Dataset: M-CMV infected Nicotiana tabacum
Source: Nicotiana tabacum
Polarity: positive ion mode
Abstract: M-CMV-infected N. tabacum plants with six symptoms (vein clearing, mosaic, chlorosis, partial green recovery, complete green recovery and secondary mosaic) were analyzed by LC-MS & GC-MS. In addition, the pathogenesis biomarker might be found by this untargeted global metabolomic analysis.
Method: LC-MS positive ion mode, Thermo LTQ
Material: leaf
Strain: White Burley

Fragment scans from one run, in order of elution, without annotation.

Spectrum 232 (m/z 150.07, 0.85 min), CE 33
102.74; 2
103.86; 1
120.99; 2
121.99; 3
122.97; 13
130.13; 1
131.07; 4
131.95; 8
133.08; 4
149.95; 100

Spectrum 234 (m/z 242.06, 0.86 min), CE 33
79.94; 26
188.96; 13
206.79; 16
223.94; 100
224.93; 22

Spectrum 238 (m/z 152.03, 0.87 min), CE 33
122.97; 17
134.89; 100
151.98; 4

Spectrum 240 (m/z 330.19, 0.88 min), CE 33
241.04; 6
259.04; 40
277.06; 8
295.04; 100
312.33; 6
312.96; 5

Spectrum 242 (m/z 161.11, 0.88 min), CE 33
129.99; 100
131.10; 8
160.97; 29

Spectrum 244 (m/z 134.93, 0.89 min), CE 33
88.83; 100
106.86; 32
116.87; 13

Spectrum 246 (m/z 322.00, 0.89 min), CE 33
277.95; 100

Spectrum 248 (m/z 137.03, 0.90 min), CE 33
135.91; 100
136.96; 9

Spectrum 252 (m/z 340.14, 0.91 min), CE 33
156.92; 8
171.07; 7
174.99; 57
188.97; 32
287.03; 17
304.40; 4
305.11; 13
322.12; 100

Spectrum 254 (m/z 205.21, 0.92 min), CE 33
148.95; 9
169.15; 8
170.05; 32
186.00; 33
187.01; 100
188.02; 8

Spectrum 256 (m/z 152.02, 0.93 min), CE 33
109.03; 2
110.05; 4
123.07; 5
132.98; 1
134.88; 29
135.92; 1
152.00; 100

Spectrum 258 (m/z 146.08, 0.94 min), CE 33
59.78; 8
85.96; 13
87.02; 53
103.88; 41
127.18; 4
127.99; 62
128.93; 35
145.99; 100
